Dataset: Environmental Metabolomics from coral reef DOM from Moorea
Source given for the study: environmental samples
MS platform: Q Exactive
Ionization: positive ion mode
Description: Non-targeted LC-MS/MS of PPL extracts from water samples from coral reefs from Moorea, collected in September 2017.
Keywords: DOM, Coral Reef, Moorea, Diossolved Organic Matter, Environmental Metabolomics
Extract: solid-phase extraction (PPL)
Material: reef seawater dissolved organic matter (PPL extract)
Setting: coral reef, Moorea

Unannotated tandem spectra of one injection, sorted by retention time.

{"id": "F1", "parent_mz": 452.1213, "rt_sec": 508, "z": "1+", "data": {"138.1278": 999,"452.1211": 947,"290.2476": 231,"226.1997": 183,"227.2025": 157,"225.1963": 128,"288.2319": 65,"228.2049": 59,"416.1439": 53,"403.1749": 51,"324.2085": 46,"417.1876": 44,"357.1693": 44,"100.1121": 43,"435.2019": 38,"375.1813": 35,"101.1152": 35,"385.1634": 30,"297.1488": 30,"434.2606": 28,"343.1537": 28,"227.1454": 25,"325.1427": 24,"119.0856": 23,"311.1643": 23,"315.1584": 22,"447.3480": 22,"339.1590": 21}}

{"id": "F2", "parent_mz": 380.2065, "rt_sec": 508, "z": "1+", "data": {"363.1802": 999,"345.1693": 865,"241.1588": 641,"285.1485": 562,"313.1438": 548,"317.1750": 546,"331.1539": 506,"243.1382": 493,"257.1530": 436,"235.1696": 424,"303.1589": 420,"215.1432": 374,"267.1388": 368,"203.1071": 323,"380.2097": 304,"239.1433": 302,"299.1635": 300,"271.1332": 297,"327.1574": 279,"179.1071": 252,"271.1682": 239,"201.1281": 235,"217.1588": 225,"213.1278": 218,"229.1234": 217,"83.0494": 214,"107.0858": 210,"161.0964": 210}}

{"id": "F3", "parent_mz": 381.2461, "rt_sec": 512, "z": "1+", "data": {"381.2464": 999,"93.0700": 149,"177.1276": 129,"81.0701": 121,"121.1012": 115,"95.0856": 107,"105.0700": 91,"133.1012": 90,"79.0545": 88,"107.0857": 81,"119.0856": 77,"159.1170": 74,"205.1589": 74,"171.1170": 71,"121.0648": 69,"145.1013": 66,"147.0806": 66,"303.1591": 65,"131.0856": 62,"109.0648": 61,"123.0804": 57,"331.1536": 56,"161.0962": 52,"161.1328": 52,"109.1015": 52,"97.0648": 50,"243.1383": 49,"157.1013": 48}}

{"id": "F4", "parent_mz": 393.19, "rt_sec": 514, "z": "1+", "data": {"393.1898": 999,"315.1589": 434,"255.1384": 376,"269.1537": 372,"241.1221": 365,"301.1434": 359,"361.1645": 353,"283.1329": 346,"343.1537": 338,"227.1075": 314,"213.1270": 312,"157.1009": 305,"333.1697": 305,"287.1646": 267,"297.1482": 261,"259.1323": 256,"287.1282": 249,"375.1766": 247,"199.1123": 246,"119.0855": 240,"107.0855": 238,"269.1180": 233,"195.1171": 232,"273.1483": 228,"145.1010": 220,"171.1167": 219,"185.1324": 208,"227.1426": 207}}

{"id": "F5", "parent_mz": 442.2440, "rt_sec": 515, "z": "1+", "data": {"375.1805": 999,"315.1588": 981,"393.1987": 975,"393.1467": 861,"347.1858": 812,"333.1693": 713,"361.1667": 627,"347.1487": 619,"365.1591": 574,"329.1749": 558,"407.2128": 558,"315.1224": 537,"287.1277": 520,"351.1810": 510,"333.1332": 508,"301.1432": 494,"375.1414": 492,"343.1546": 488,"379.1711": 469,"273.1476": 467,"287.1638": 461,"319.1537": 455,"227.1082": 452,"297.1484": 439,"269.1167": 438,"241.1229": 432,"273.1139": 431,"245.1181": 422}}

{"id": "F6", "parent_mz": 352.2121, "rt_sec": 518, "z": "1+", "data": {"86.0966": 999,"352.2127": 589,"165.0911": 359,"193.1224": 222,"165.1275": 183,"84.0809": 158,"183.1017": 130,"121.1012": 123,"147.1169": 115,"130.0864": 110,"119.0856": 101,"175.1119": 82,"147.0805": 71,"221.1172": 68,"132.1020": 63,"335.1855": 62,"211.1325": 62,"123.1168": 58,"107.0856": 53,"324.2167": 52,"93.0700": 45,"317.1757": 44,"97.0650": 37,"133.1012": 35,"137.0962": 34,"149.0963": 32,"137.1323": 31,"159.1169": 30}}

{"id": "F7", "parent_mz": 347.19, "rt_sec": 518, "data": {"347.1853": 999,"269.1536": 396,"329.1747": 387,"159.1169": 364,"287.1644": 328,"227.1072": 317,"315.1589": 299,"301.1794": 284,"107.0856": 281,"255.1385": 268,"213.1272": 255,"145.1013": 251,"287.1282": 250,"269.1202": 244,"171.1172": 244,"227.1429": 243,"199.1118": 242,"241.1594": 242,"157.1018": 236,"135.0807": 213,"121.1012": 212,"273.1484": 205,"213.0922": 204,"241.1232": 204,"185.1321": 192,"259.1340": 190,"315.1224": 189,"251.1447": 186}}

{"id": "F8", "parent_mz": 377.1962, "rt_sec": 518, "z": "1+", "data": {"377.1960": 999,"299.1637": 557,"359.1855": 480,"345.1696": 463,"327.1590": 420,"285.1486": 357,"317.1754": 352,"107.0856": 328,"85.0649": 323,"317.1387": 318,"281.1537": 311,"271.1681": 309,"239.1435": 300,"257.1543": 296,"229.1226": 292,"267.1380": 277,"119.0856": 275,"211.1116": 267,"225.1276": 262,"239.1067": 261,"149.0964": 261,"299.1275": 260,"159.1169": 258,"169.1013": 249,"171.1166": 245,"173.0966": 245,"157.1016": 239,"257.1161": 233}}

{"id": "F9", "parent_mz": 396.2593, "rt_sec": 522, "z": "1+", "data": {"173.0810": 999,"129.0547": 231,"101.0598": 198,"99.0442": 196,"145.1224": 139,"89.0598": 134,"291.1438": 32,"101.0962": 30,"189.1484": 22,"141.0546": 11,"177.1125": 11}}

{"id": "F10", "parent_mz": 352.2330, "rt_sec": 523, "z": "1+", "data": {"173.0809": 999,"129.0546": 400,"101.0598": 303,"99.0441": 227,"189.1486": 123,"101.0962": 88,"89.0598": 38,"145.1224": 19,"83.0857": 19,"247.1175": 18,"141.0545": 12,"117.0910": 12,"335.2071": 10}}

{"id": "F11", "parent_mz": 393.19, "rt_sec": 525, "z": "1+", "data": {"393.1913": 999,"255.1379": 532,"315.1591": 520,"361.1642": 499,"301.1428": 418,"287.1640": 373,"273.1482": 363,"283.1325": 350,"199.1121": 350,"241.1227": 343,"375.1792": 342,"333.1697": 338,"319.1539": 336,"343.1535": 323,"171.1170": 299,"269.1530": 286,"213.1277": 280,"297.1478": 275,"173.0959": 268,"227.1076": 264,"187.1118": 259,"159.1169": 254,"227.1425": 251,"109.0649": 244,"237.1286": 243,"107.0854": 241,"119.0859": 238,"157.1012": 235}}

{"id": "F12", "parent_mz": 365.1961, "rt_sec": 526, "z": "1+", "data": {"287.1640": 999,"333.1689": 803,"315.1586": 696,"157.1013": 670,"119.0854": 662,"245.1171": 639,"347.1851": 615,"269.1537": 580,"185.1325": 565,"107.0856": 560,"273.1141": 555,"213.1269": 553,"199.1120": 547,"255.1380": 529,"227.1432": 519,"159.1174": 517,"227.1080": 511,"273.1485": 498,"287.1277": 486,"203.1073": 485,"305.1383": 476,"185.0963": 470,"365.1955": 468,"171.1171": 466,"231.1374": 461,"135.0805": 451,"301.1795": 450,"241.1224": 450}}

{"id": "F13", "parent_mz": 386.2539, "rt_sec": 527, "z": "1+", "data": {"207.1015": 999,"177.1273": 594,"87.0441": 414,"121.0647": 396,"263.1639": 182,"163.0753": 135,"313.1640": 134,"133.0859": 36,"89.0597": 31,"219.1379": 30,"161.0959": 12}}

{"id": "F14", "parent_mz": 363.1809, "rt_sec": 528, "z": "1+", "data": {"363.1787": 999,"285.1483": 798,"331.1538": 668,"303.1592": 575,"225.1280": 521,"271.1327": 510,"257.1536": 507,"313.1431": 496,"345.1691": 476,"243.1380": 466,"197.1327": 452,"179.1065": 442,"211.1127": 396,"133.1010": 392,"183.1165": 382,"159.1171": 376,"317.1743": 371,"229.1225": 357,"215.1066": 354,"239.1435": 353,"271.1688": 353,"187.1118": 350,"173.0961": 344,"119.0857": 339,"253.1236": 336,"145.1012": 334,"105.0700": 323,"95.0854": 322}}

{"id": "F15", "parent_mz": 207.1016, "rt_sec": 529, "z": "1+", "data": {"121.0648": 999,"87.0442": 327,"207.1013": 61,"147.1169": 51,"147.0804": 47,"119.0855": 43,"133.1013": 41,"161.1325": 32,"189.1269": 28,"105.0700": 28,"89.0598": 25,"161.0960": 19,"149.0964": 16,"91.0542": 16,"175.0757": 16,"133.0647": 15,"121.1010": 15,"107.0855": 14,"151.0756": 14,"165.0910": 13,"165.1277": 13,"175.1116": 12,"179.1066": 12,"189.0905": 12,"95.0492": 11,"93.0699": 11,"81.0701": 11,"109.1012": 11}}

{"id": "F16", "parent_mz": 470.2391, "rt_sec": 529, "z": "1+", "data": {"421.1877": 999,"403.1741": 673,"375.1803": 653,"283.1328": 618,"361.1648": 616,"343.1548": 581,"389.1574": 554,"435.2003": 501,"311.1271": 491,"329.1382": 447,"301.1435": 442,"371.1485": 441,"119.0858": 437,"357.1681": 425,"315.1585": 422,"259.1323": 420,"447.3480": 391,"325.1424": 384,"135.0800": 368,"133.1015": 355,"297.1480": 348,"255.1378": 334,"347.1481": 330,"315.1222": 329,"229.1222": 327,"287.1279": 325,"379.1755": 323,"329.1748": 323}}

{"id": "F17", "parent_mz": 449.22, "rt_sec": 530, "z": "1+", "data": {"449.2164": 999,"339.1592": 163,"417.1969": 152,"371.1856": 148,"297.1489": 143,"105.0700": 132,"109.0649": 131,"95.0491": 129,"119.0856": 128,"173.0961": 126,"159.0806": 122,"357.1703": 117,"389.1972": 117,"93.0699": 116,"135.0804": 114,"133.1013": 111,"107.0854": 110,"215.1064": 110,"237.1275": 110,"311.1634": 109,"293.1529": 109,"171.1171": 108,"431.2029": 107,"157.1014": 106,"169.1010": 105,"283.1331": 105,"325.1798": 104,"121.1012": 104}}

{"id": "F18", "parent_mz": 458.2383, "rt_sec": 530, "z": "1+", "data": {"409.1909": 999,"391.1763": 796,"349.1653": 740,"331.1537": 658,"377.1609": 552,"363.1800": 550,"359.1496": 503,"229.1235": 445,"317.1385": 444,"299.1280": 437,"257.1165": 428,"285.1484": 403,"381.1942": 392,"367.1779": 382,"409.1455": 380,"447.3451": 379,"313.1433": 363,"423.2093": 362,"373.1628": 357,"215.1076": 353,"289.1425": 351,"135.0803": 346,"345.1364": 340,"243.1380": 339,"173.0965": 337,"349.1279": 337,"253.1236": 331,"271.1338": 328}}

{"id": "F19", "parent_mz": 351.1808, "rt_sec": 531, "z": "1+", "data": {"351.1787": 999,"273.1484": 616,"319.1539": 530,"213.1276": 455,"231.1380": 425,"259.1320": 405,"241.1229": 382,"171.1167": 369,"199.1122": 368,"333.1688": 333,"157.1015": 332,"81.0701": 332,"301.1435": 323,"185.1328": 308,"245.1543": 305,"133.1015": 301,"255.1384": 300,"121.1012": 286,"145.1013": 286,"227.1075": 282,"203.1068": 270,"291.1556": 261,"245.1183": 260,"217.1232": 260,"95.0855": 256,"227.1428": 256,"143.0856": 246,"159.1169": 242}}

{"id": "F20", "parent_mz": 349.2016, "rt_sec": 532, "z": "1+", "data": {"257.1537": 999,"349.2010": 974,"331.1907": 679,"229.1227": 494,"219.1020": 483,"285.1849": 436,"203.1067": 434,"313.1796": 428,"275.1642": 418,"271.1693": 404,"211.1483": 386,"183.1170": 382,"193.0863": 355,"317.1383": 352,"271.1330": 347,"173.0965": 343,"107.0857": 341,"243.1383": 333,"221.1163": 322,"317.1750": 322,"289.1435": 317,"261.1484": 314,"247.0966": 302,"197.1326": 290,"119.0856": 286,"215.1069": 286,"157.1017": 277,"211.1125": 275}}

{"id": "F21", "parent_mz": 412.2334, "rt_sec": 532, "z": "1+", "data": {"363.1812": 999,"345.1702": 959,"363.1432": 752,"377.1965": 732,"317.1751": 660,"331.1546": 640,"285.1486": 639,"303.1591": 594,"317.1382": 546,"335.1861": 520,"335.1483": 508,"395.2149": 504,"299.1642": 497,"243.1379": 467,"289.1433": 458,"395.1697": 452,"303.1226": 447,"229.1225": 436,"257.1538": 435,"313.1432": 410,"359.1848": 399,"285.1125": 398,"271.1331": 374,"257.1175": 374,"327.1587": 363,"321.1704": 357,"197.1329": 355,"275.1626": 340}}

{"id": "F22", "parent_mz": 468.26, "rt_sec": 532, "data": {"419.1591": 999,"419.2078": 910,"401.2029": 807,"433.2318": 710,"355.1916": 613,"373.2049": 593,"313.1432": 577,"415.2128": 565,"451.1890": 548,"401.1492": 547,"341.1417": 545,"391.1728": 544,"359.1488": 528,"341.1718": 521,"327.1594": 512,"373.1639": 486,"299.1278": 451,"267.1400": 446,"107.0859": 445,"281.1540": 432,"295.1657": 419,"313.1797": 414,"323.1642": 412,"119.0858": 407,"299.1644": 405,"295.1330": 397,"93.0700": 389,"345.1701": 383}}

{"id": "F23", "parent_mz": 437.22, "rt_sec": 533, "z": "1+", "data": {"437.2223": 999,"327.1593": 636,"299.1635": 579,"119.0856": 531,"83.0494": 526,"359.1850": 515,"239.1441": 514,"95.0856": 510,"109.0646": 508,"171.1164": 483,"107.0853": 480,"387.1798": 475,"145.1015": 464,"121.1013": 454,"109.1013": 441,"299.1274": 439,"173.0960": 439,"159.0807": 437,"285.1483": 434,"105.0698": 423,"211.1119": 417,"81.0701": 409,"229.1223": 406,"345.1712": 405,"341.1752": 403,"161.0961": 387,"267.1384": 372,"159.1171": 365}}

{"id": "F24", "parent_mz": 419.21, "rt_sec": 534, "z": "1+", "data": {"419.2065": 999,"387.1831": 265,"125.0962": 244,"369.1712": 225,"107.0859": 223,"157.1012": 218,"341.1754": 214,"135.0809": 206,"119.0860": 201,"401.1963": 197,"93.0700": 185,"239.1440": 180,"133.1012": 179,"171.1168": 178,"83.0493": 176,"281.1532": 176,"173.0963": 168,"359.1479": 162,"309.1482": 162,"123.0803": 161,"227.1070": 159,"95.0856": 156,"121.1014": 156,"161.0962": 153,"323.1643": 153,"211.1121": 151,"197.1324": 150,"299.1276": 149}}

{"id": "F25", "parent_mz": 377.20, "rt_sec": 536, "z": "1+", "data": {"377.1958": 999,"299.1639": 749,"327.1591": 582,"345.1705": 563,"359.1853": 517,"281.1536": 438,"225.1281": 420,"253.1596": 417,"317.1751": 415,"229.1228": 412,"285.1486": 403,"157.1014": 390,"197.1332": 383,"257.1534": 377,"317.1382": 374,"267.1382": 373,"119.0858": 370,"173.0962": 363,"211.1125": 362,"285.1123": 360,"239.1068": 356,"171.1168": 356,"183.1165": 347,"271.1674": 331,"213.1274": 328,"257.1176": 324,"239.1440": 313,"95.0857": 301}}

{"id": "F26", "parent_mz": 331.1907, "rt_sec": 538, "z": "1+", "data": {"331.1902": 999,"313.1794": 357,"211.1126": 253,"271.1324": 247,"183.1168": 227,"109.1014": 226,"119.0858": 218,"171.1166": 210,"133.1012": 208,"95.0857": 203,"271.1696": 199,"159.0809": 198,"157.1015": 193,"285.1843": 191,"159.1169": 189,"173.0966": 189,"229.1217": 188,"257.1570": 181,"225.1288": 179,"81.0700": 177,"121.1012": 172,"105.0698": 171,"107.0857": 170,"197.0963": 169,"239.1076": 167,"169.1011": 167,"187.1121": 165,"299.1643": 163}}

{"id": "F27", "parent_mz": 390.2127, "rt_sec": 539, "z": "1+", "data": {"187.0965": 999,"373.1860": 818,"111.0441": 548,"129.0546": 235,"169.0860": 184,"101.0597": 169,"227.1279": 125,"83.0493": 93,"245.1383": 80,"147.0652": 59,"85.0285": 26,"95.0855": 25,"141.0909": 20,"123.0804": 20}}

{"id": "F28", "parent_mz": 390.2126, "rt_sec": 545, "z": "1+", "data": {"187.0966": 999,"373.1861": 980,"111.0441": 570,"169.0860": 190,"129.0546": 175,"101.0598": 155,"227.1280": 140,"245.1384": 88,"83.0493": 87,"147.0652": 32,"95.0855": 24,"85.0285": 23,"141.0910": 23,"123.0804": 20}}

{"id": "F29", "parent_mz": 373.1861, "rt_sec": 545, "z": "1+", "data": {"187.0966": 999,"111.0441": 699,"373.1863": 328,"129.0546": 270,"101.0598": 238,"169.0860": 190,"83.0493": 143,"227.1280": 122,"147.0652": 61,"245.1384": 56,"95.0856": 33,"141.0910": 31,"123.0805": 27,"85.0285": 27}}

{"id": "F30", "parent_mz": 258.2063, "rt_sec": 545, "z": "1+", "data": {"226.1804": 999,"180.1748": 236,"163.1483": 216,"181.1588": 105,"81.0701": 95,"173.1327": 88,"107.0856": 80,"95.0856": 79,"83.0857": 73,"121.1013": 63,"208.1696": 55,"97.1013": 54,"198.1854": 42,"93.0700": 34,"97.0649": 31,"111.0805": 31,"109.1012": 24,"131.0856": 22,"135.1169": 21,"124.1122": 20,"191.1431": 20,"209.1537": 17,"227.1645": 17,"125.0962": 16,"79.0544": 15,"138.1278": 15,"190.1590": 14,"123.1168": 14}}

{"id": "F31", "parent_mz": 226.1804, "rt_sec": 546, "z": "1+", "data": {"226.1802": 999,"180.1749": 672,"163.1483": 329,"81.0701": 248,"95.0856": 213,"83.0858": 194,"107.0856": 169,"121.1012": 147,"97.1014": 141,"162.0074": 118,"93.0700": 103,"181.1587": 96,"173.1326": 91,"198.1851": 89,"208.1700": 84,"111.0806": 72,"84.9600": 70,"124.1122": 62,"138.1281": 59,"97.0650": 58,"79.0545": 53,"100.0761": 52,"109.1014": 51,"114.0917": 49,"143.9967": 47,"110.0967": 43,"131.0857": 41,"135.1171": 40}}

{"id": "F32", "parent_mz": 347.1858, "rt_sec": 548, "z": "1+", "data": {"347.1855": 999,"315.1590": 390,"301.1797": 372,"287.1638": 280,"283.1693": 278,"269.1538": 251,"255.1744": 250,"199.1117": 249,"329.1746": 236,"213.1276": 225,"183.1169": 224,"171.1171": 221,"287.1279": 210,"227.1434": 210,"227.1075": 201,"159.1171": 198,"109.1014": 186,"255.1393": 186,"255.1013": 178,"241.1235": 177,"185.0964": 177,"157.1013": 168,"241.1593": 162,"133.1012": 162,"311.1636": 157,"187.1115": 152,"213.0917": 151,"145.1014": 149}}

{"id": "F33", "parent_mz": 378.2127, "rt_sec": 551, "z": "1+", "data": {"201.1123": 999,"111.0442": 275,"143.0704": 119,"115.0754": 78,"129.0547": 31,"169.0861": 31,"83.0493": 28,"97.0649": 25,"161.0810": 24}}

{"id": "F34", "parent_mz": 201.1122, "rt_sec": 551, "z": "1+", "data": {"111.0441": 999,"129.0547": 460,"115.0754": 445,"201.1121": 410,"83.0493": 216,"143.0704": 186,"97.0649": 127,"161.0810": 108,"169.0861": 50,"141.0910": 30,"95.0856": 28,"169.0416": 21,"123.0805": 19,"85.0286": 16,"105.0701": 11}}

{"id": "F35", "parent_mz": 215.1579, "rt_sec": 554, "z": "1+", "data": {"116.0529": 999,"215.1580": 675,"83.0857": 361,"88.0217": 232,"142.0686": 109}}

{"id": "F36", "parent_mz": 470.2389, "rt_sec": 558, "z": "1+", "data": {"421.1832": 999,"343.1540": 681,"301.1437": 667,"361.1646": 616,"403.1716": 608,"435.1990": 608,"389.1564": 585,"283.1329": 576,"315.1591": 571,"343.1917": 557,"325.1431": 524,"375.1786": 508,"393.1937": 491,"329.1379": 468,"470.2327": 457,"133.1013": 454,"453.2112": 453,"255.1382": 430,"371.1483": 423,"311.1264": 420,"379.1742": 405,"403.2140": 402,"329.1756": 400,"119.0858": 398,"161.0963": 379,"109.0649": 370,"333.1703": 370,"269.1171": 363}}

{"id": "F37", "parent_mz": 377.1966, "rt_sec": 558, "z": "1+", "data": {"377.1945": 999,"299.1640": 574,"345.1700": 521,"267.1381": 435,"285.1483": 430,"327.1594": 405,"359.1855": 356,"225.1282": 348,"257.1535": 348,"239.1434": 344,"317.1752": 309,"243.1380": 302,"183.1171": 290,"197.1326": 266,"211.1118": 266,"107.0858": 262,"271.1701": 259,"119.0856": 256,"171.1169": 251,"215.1070": 227,"157.1011": 223,"281.1531": 222,"133.1013": 221,"197.0965": 217,"317.1382": 212,"145.1008": 208,"95.0857": 205,"159.1168": 204}}

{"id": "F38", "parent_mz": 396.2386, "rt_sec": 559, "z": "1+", "data": {"347.1859": 999,"379.2129": 478,"305.1386": 319,"301.1791": 260,"209.1537": 226,"273.1851": 208,"291.1951": 203,"319.1908": 173,"365.1968": 137,"361.2020": 128,"153.0911": 125,"329.1746": 114,"283.1693": 110,"147.1170": 99,"135.1170": 91,"231.1019": 86,"93.0700": 81,"217.1227": 79,"255.1745": 70,"125.0598": 69,"245.1177": 67,"347.1498": 66,"315.1939": 59,"161.1329": 56,"177.1274": 55,"255.1015": 53,"139.0754": 53,"319.1539": 51}}

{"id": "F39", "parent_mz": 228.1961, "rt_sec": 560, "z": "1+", "data": {"95.0856": 999,"175.1482": 772,"109.1012": 667,"81.0701": 419,"83.0857": 395,"193.1588": 328,"97.1012": 293,"133.1012": 241,"119.0856": 192,"147.1169": 137,"228.1958": 136,"93.0700": 131,"151.1482": 121,"111.0805": 116,"211.1694": 97,"137.0961": 91,"97.0648": 89,"107.0856": 84,"123.1168": 84,"149.1326": 84,"105.0699": 73,"135.1168": 71,"121.1012": 59,"85.0649": 57,"123.0804": 57,"111.1169": 53,"79.0544": 53,"91.0542": 51}}

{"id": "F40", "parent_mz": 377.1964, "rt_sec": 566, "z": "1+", "data": {"295.1836": 999,"215.1586": 150,"377.1941": 98,"299.1634": 68,"345.1700": 67,"285.1482": 61,"317.1747": 60,"327.1587": 59,"155.0634": 55,"239.1435": 51,"281.1541": 50,"129.0184": 50,"359.1853": 49,"157.1011": 49,"107.0855": 49,"257.1532": 49,"225.1274": 48,"243.1383": 46,"197.1325": 46,"95.0856": 45,"133.1008": 44,"271.1684": 44,"116.0527": 42,"267.1382": 41,"121.1013": 41,"211.1130": 41,"119.0857": 40,"111.1168": 40}}

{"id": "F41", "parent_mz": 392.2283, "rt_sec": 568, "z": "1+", "data": {"215.1281": 999,"161.0810": 500,"111.0441": 490,"143.0704": 442,"115.0754": 271,"129.0547": 234,"183.1018": 107,"83.0493": 60,"97.0649": 52,"361.1868": 50,"233.1377": 19,"147.0654": 13,"343.1822": 12,"325.1682": 12,"101.0598": 12}}

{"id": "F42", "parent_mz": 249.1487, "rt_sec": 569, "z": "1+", "data": {"249.1488": 999,"189.1275": 221,"161.1326": 206,"221.1540": 161,"217.1227": 146,"147.0805": 145,"189.0911": 113,"119.0855": 113,"133.1013": 97,"175.0757": 93,"171.1170": 90,"193.0861": 86,"175.1121": 77,"231.1383": 73,"161.0962": 67,"105.0700": 53,"147.1168": 52,"143.0855": 45,"202.0998": 45,"173.1327": 44,"189.1631": 41,"157.1014": 39,"145.1007": 38,"165.0909": 37,"121.1014": 37,"131.0857": 35,"156.0937": 34,"83.0129": 34}}

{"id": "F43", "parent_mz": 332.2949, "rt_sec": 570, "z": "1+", "data": {"219.1746": 999,"332.2949": 888,"114.1278": 397,"112.1121": 59,"314.2836": 33,"163.1118": 32,"251.1261": 32,"315.1948": 26,"119.0856": 24,"315.1596": 24,"191.1073": 24,"237.1495": 23,"83.0855": 22,"269.1540": 22,"205.1223": 21,"145.1011": 19,"177.1274": 17,"223.1326": 16,"121.1015": 16,"283.1546": 15,"107.0855": 15,"173.0961": 15,"133.1019": 14,"300.1642": 14}}

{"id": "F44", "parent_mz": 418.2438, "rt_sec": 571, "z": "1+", "data": {"201.1122": 999,"129.0547": 528,"111.0442": 414,"147.0653": 343,"401.2183": 329,"183.1018": 264,"101.0598": 183,"337.1643": 151,"329.1593": 136,"305.1378": 101,"245.1170": 68,"227.1077": 65,"277.1433": 62,"287.1280": 62,"83.0493": 56,"387.2023": 54,"217.1222": 50,"255.1589": 49,"259.1326": 45,"199.1118": 41,"213.0916": 39,"119.0858": 37,"273.1123": 35,"255.1020": 35,"107.0856": 31,"185.0960": 31,"95.0854": 30,"311.1504": 30}}

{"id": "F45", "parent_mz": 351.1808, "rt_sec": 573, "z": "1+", "data": {"251.1275": 999,"351.1805": 974,"83.0493": 806,"167.0704": 769,"301.1441": 527,"219.1019": 485,"319.1547": 451,"109.1013": 370,"273.1494": 349,"181.0862": 339,"95.0856": 325,"231.1381": 320,"213.1278": 315,"119.0856": 281,"291.1599": 275,"171.1169": 274,"161.1330": 273,"199.1120": 269,"147.1170": 267,"259.1337": 265,"107.0856": 264,"133.1014": 250,"89.0597": 248,"81.0701": 246,"121.1013": 246,"177.0911": 243,"113.0597": 239,"149.0964": 228}}

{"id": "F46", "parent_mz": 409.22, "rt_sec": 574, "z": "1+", "data": {"392.2143": 999,"133.1013": 810,"171.1169": 745,"299.1640": 743,"119.0855": 733,"95.0857": 727,"229.1229": 684,"121.1012": 671,"285.1481": 666,"359.1853": 665,"331.1906": 663,"107.0857": 633,"317.1749": 612,"157.1009": 572,"243.1382": 556,"175.1118": 555,"271.1693": 548,"109.1013": 541,"257.1167": 521,"377.1987": 517,"185.0963": 506,"147.1173": 500,"165.0913": 496,"303.1592": 496,"377.1550": 496,"239.1431": 495,"313.1797": 490,"81.0700": 483}}

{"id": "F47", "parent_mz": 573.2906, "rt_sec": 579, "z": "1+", "data": {"201.1122": 999,"111.0441": 733,"129.0547": 267,"227.1278": 255,"169.0862": 240,"387.2017": 192,"83.0493": 151,"143.0704": 133,"573.2959": 127,"115.0756": 125,"161.0811": 104,"97.0648": 59,"95.0855": 52,"187.0972": 41,"125.0000": 38,"413.2165": 37,"123.0804": 31,"85.0286": 31,"141.0911": 27,"447.3466": 27,"101.0598": 25,"109.0650": 22,"107.0854": 22,"99.0442": 22,"93.0700": 22,"169.0263": 21,"105.0696": 21,"161.0947": 13}}

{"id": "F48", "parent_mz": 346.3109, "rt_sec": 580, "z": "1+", "data": {"346.3105": 999,"233.1901": 367,"114.1278": 320,"100.1121": 53,"135.0803": 35,"328.2986": 26,"146.1176": 26,"91.0542": 23,"234.1857": 20,"163.1124": 19,"157.1012": 19,"329.1767": 18,"87.0442": 16,"119.0855": 16,"83.0855": 16,"311.1631": 15,"95.0855": 15,"247.2058": 15,"254.2475": 13,"133.1012": 11,"121.1010": 10,"269.1537": 10,"81.0700": 10,"286.1512": 9,"107.0855": 9,"145.1013": 9,"265.1431": 9,"177.1273": 8}}

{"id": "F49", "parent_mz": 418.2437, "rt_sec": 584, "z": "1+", "data": {"401.2177": 999,"201.1122": 611,"111.0442": 242,"129.0547": 167,"101.0598": 97,"183.1018": 75,"273.1705": 74,"255.1590": 66,"147.0652": 64,"83.0493": 39,"165.0910": 29,"137.0964": 20,"93.0700": 19,"109.1013": 16,"99.0441": 16,"95.0855": 15,"123.0803": 14,"217.1230": 14,"107.0852": 14,"133.1011": 13,"119.0854": 13,"121.1010": 13,"121.0646": 13,"213.1277": 12,"145.1012": 12,"199.1124": 12,"355.1908": 11,"231.1381": 11}}

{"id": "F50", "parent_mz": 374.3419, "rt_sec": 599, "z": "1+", "data": {"374.3417": 999,"85.1013": 114,"114.1278": 105,"135.0804": 25,"166.1228": 21,"126.1278": 19,"261.2212": 19,"248.2009": 17,"292.2632": 16,"127.1482": 12,"191.1430": 9,"83.0857": 7}}

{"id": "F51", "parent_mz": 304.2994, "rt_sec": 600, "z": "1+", "data": {"304.2991": 999,"91.0541": 686,"212.2370": 345}}
